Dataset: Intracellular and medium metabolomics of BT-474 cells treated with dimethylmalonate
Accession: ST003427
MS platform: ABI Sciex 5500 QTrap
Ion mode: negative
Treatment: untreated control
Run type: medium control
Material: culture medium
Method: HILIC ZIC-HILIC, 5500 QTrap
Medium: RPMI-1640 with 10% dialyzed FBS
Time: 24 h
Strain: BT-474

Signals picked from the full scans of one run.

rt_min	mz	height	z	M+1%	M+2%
5.11	78.960	2.5e2	-	-	-
5.29	78.960	4.0e2	-	-	-
5.46	78.960	7.9e2	-	-	-
5.50	78.960	5.8e2	-	-	-
5.55	408.011	1.0e2	-	-	-
5.65	78.960	6.1e2	-	-	-
5.72	78.960	6.1e2	-	-	-
5.84	78.960	7.9e2	-	-	-
5.87	78.960	5.9e2	-	-	-
6.03	128.035	5.5e2	-	-	-
6.08	88.040	1.9e4	-	-	-
6.13	120.012	2.1e4	-	-	-
6.25	78.960	3.0e2	-	-	-
6.40	102.056	7.7e6	-	-	-
6.40	128.035	3.0e6	-	-	-
6.44	79.957	3.4e4	-	-	-
6.44	78.960	4.1e2	-	-	-
6.60	115.004	8.8e5	-	-	-
6.64	88.040	4.0e6	-	-	-
6.69	88.040	3.5e6	-	-	-
6.73	87.009	4.9e3	-	-	-
6.76	115.004	1.8e5	-	-	-
6.89	78.960	4.1e2	-	-	-
6.92	73.033	2.5e4	-	-	-
6.94	99.009	3.8e3	-	-	-
7.08	79.957	8.0e2	-	-	-
7.25	120.012	4.4e6	-	-	-
7.26	74.007	1.1e6	-	-	-
7.28	120.012	8.5e4	-	-	-
7.28	71.014	4.8e4	-	-	-
7.30	115.004	1.6e4	-	-	-
7.41	78.960	1.4e3	-	-	-
7.43	78.960	8.2e2	-	-	-
7.51	115.004	3.5e4	-	-	-
8.25	111.009	3.7e4	-	-	-
8.25	173.009	3.9e3	-	-	-
8.29	78.960	1.2e3	-	-	-
8.40	99.009	1.8e3	-	-	-
8.43	71.014	5.0e4	-	-	-
8.44	408.011	6.3e1	-	-	-
8.68	111.009	4.9e4	-	-	-
8.68	173.009	4.7e3	-	-	-
8.77	78.960	9.6e2	-	-	-
8.87	78.960	1.1e3	-	-	-
9.03	408.011	1.2e2	-	-	-
9.10	78.960	1.3e3	-	-	-
9.24	78.960	1.4e3	-	-	-
9.38	78.960	7.7e2	-	-	-
9.52	78.960	1.2e3	-	-	-
9.61	78.960	7.7e2	-	-	-
9.68	78.960	4.8e2	-	-	-
12.86	131.083	4.6e6	-	-	-
12.86	156.078	3.2e5	-	-	-
14.98	173.009	1.3e3	-	-	-
